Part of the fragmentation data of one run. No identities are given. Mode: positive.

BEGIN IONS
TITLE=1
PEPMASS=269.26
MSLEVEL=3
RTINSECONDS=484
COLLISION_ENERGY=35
212.0947 28
213.0589 100
END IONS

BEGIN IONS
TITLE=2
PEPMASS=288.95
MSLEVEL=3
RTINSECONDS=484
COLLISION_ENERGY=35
136.6312 100
270.9088 54
END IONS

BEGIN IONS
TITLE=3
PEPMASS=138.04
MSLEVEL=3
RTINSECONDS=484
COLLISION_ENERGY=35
83.3018 12
108.7449 6
110.0589 100
110.9511 6
END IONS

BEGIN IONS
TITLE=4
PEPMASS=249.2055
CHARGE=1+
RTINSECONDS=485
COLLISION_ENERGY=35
117.0011 10
172.9199 100
174.9695 11
203.0075 6
231.1222 8
END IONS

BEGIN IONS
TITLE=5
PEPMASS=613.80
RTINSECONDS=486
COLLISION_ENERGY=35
469.1915 16
504.3604 16
576.1217 7
578.3087 11
584.0900 10
584.8681 12
591.2546 29
593.1806 58
594.4457 9
595.1100 25
596.3000 100
600.3318 91
601.3725 100
602.3725 80
603.1667 28
605.0135 25
END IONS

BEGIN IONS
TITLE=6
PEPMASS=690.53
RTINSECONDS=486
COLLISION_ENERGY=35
609.9221 15
627.4194 10
637.0962 11
651.2710 12
658.5925 12
663.1382 14
664.8651 17
666.2375 6
667.6266 16
669.8232 44
672.0374 28
673.6956 13
674.3373 13
675.5410 100
676.6092 30
677.3322 19
679.8748 41
681.1834 36
END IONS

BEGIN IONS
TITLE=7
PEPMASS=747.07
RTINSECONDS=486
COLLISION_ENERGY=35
505.6782 12
642.7757 12
660.9919 14
693.3024 100
700.0611 8
702.2416 31
706.4905 45
711.5657 42
713.4034 43
718.5880 18
723.7708 22
725.1184 41
729.4929 23
730.3029 22
732.1191 68
733.0731 61
733.8774 28
736.4106 55
END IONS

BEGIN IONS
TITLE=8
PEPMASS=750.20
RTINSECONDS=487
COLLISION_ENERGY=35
362.1342 8
606.9190 17
690.9153 12
691.9697 37
701.3030 21
707.0866 15
710.9915 49
720.3112 55
729.2675 100
731.8668 55
734.9199 79
736.3199 84
739.2281 60
741.2043 34
END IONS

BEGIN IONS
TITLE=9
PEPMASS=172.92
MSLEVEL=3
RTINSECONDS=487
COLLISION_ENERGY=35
58.8786 25
116.9117 100
END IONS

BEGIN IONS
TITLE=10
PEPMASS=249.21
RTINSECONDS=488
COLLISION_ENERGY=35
100.9187 7
116.9118 9
173.0668 100
174.9010 10
230.9996 9
END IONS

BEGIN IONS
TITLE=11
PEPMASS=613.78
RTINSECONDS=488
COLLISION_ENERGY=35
552.2029 12
564.6442 12
569.1515 11
573.4642 33
579.5467 14
580.9349 7
585.4494 9
588.5845 29
591.8754 19
592.5507 12
595.4477 11
596.3904 43
597.3668 28
598.6974 23
599.5941 16
600.7613 100
602.5085 35
604.9916 14
END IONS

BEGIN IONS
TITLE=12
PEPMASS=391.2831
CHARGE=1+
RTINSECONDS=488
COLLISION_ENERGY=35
148.9897 88
167.1319 100
279.0580 39
279.9913 50
END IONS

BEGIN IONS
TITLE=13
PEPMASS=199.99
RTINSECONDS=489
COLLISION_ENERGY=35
158.9278 100
END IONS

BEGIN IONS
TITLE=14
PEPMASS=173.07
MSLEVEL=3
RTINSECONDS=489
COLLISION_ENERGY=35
59.2798 38
115.1016 100
116.7046 28
END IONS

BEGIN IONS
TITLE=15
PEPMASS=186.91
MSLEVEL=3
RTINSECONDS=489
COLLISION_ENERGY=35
96.9048 13
114.8356 30
124.8712 30
142.8934 36
145.8946 100
163.8225 10
END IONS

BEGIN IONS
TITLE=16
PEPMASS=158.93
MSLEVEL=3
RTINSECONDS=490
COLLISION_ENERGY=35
96.9002 100
114.8241 26
117.8702 4
END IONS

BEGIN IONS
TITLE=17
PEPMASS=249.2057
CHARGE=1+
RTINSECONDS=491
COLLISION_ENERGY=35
100.8917 4
116.8571 12
172.9753 100
174.9772 10
230.9595 12
END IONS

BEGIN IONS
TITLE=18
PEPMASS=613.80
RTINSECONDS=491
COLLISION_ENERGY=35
544.0863 26
562.7781 27
568.7248 18
573.8813 38
579.8651 39
581.1328 24
583.1433 25
593.4879 22
594.1898 21
595.4943 100
596.3187 63
597.3609 54
598.8865 88
600.1412 72
601.9187 53
602.8391 82
603.4552 26
605.1424 17
END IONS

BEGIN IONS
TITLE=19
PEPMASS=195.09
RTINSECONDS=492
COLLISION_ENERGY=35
88.8611 5
132.9280 8
137.9849 100
153.9208 7
167.1091 5
176.9878 8
END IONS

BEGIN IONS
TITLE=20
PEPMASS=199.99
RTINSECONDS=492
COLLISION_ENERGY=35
158.9442 100
END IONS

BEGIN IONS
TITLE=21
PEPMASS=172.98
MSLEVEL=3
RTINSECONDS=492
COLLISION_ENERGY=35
58.9992 100
101.0890 34
116.8906 77
130.7272 93
END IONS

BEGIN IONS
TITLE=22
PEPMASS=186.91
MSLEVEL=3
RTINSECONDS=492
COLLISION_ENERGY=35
96.8970 17
114.8855 63
124.8996 63
143.0530 21
145.7945 100
164.0046 8
END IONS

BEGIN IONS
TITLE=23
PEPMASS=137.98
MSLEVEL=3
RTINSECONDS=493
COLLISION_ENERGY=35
104.7262 43
110.0725 100
END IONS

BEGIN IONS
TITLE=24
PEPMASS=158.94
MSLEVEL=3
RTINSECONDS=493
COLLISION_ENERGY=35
96.9193 100
114.8318 20
END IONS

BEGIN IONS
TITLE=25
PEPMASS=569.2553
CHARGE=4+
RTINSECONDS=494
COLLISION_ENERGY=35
544.0277 8
547.0471 6
548.1562 9
548.9812 7
551.6392 27
556.0289 63
558.9242 13
1899.3591 6
1914.7701 14
1922.7670 64
1924.3938 56
1957.1829 13
1961.1350 23
1966.2296 22
1969.6332 100
1976.0599 15
1977.0964 12
1999.3318 7
END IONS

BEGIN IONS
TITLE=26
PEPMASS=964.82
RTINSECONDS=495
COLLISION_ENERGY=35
915.4501 100
947.0246 32
END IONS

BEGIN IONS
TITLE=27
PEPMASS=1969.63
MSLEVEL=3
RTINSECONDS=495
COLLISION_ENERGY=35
1736.8042 21
1808.2847 17
1879.8010 9
1882.0347 13
1899.2822 36
1908.5005 48
1924.5933 25
1927.9268 7
1931.7190 100
1937.0012 10
1939.8337 7
1941.4905 14
1944.1326 15
1948.2146 34
1953.6970 14
1959.0369 10
1963.5076 15
1967.6970 7
END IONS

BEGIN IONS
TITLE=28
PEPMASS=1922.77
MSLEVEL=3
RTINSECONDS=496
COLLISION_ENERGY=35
1579.2993 4
1816.2783 26
1842.6873 9
1876.9619 55
1887.2219 14
1892.8113 10
1894.6516 100
1897.7646 8
1901.2537 12
END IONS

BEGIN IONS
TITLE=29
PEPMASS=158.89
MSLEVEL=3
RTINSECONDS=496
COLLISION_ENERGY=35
96.8448 100
114.8528 7
116.8530 12
128.8097 8
END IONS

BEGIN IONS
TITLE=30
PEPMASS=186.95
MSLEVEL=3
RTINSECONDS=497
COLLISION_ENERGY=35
96.7427 7
114.9528 41
124.7988 22
143.0410 26
145.9427 100
END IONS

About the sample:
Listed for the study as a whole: food metagenome, blank sample
Acquired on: LTQ-FT (Thermo Fisher Scientific)
Sample: organism: food metagenome; food: Honey
Study: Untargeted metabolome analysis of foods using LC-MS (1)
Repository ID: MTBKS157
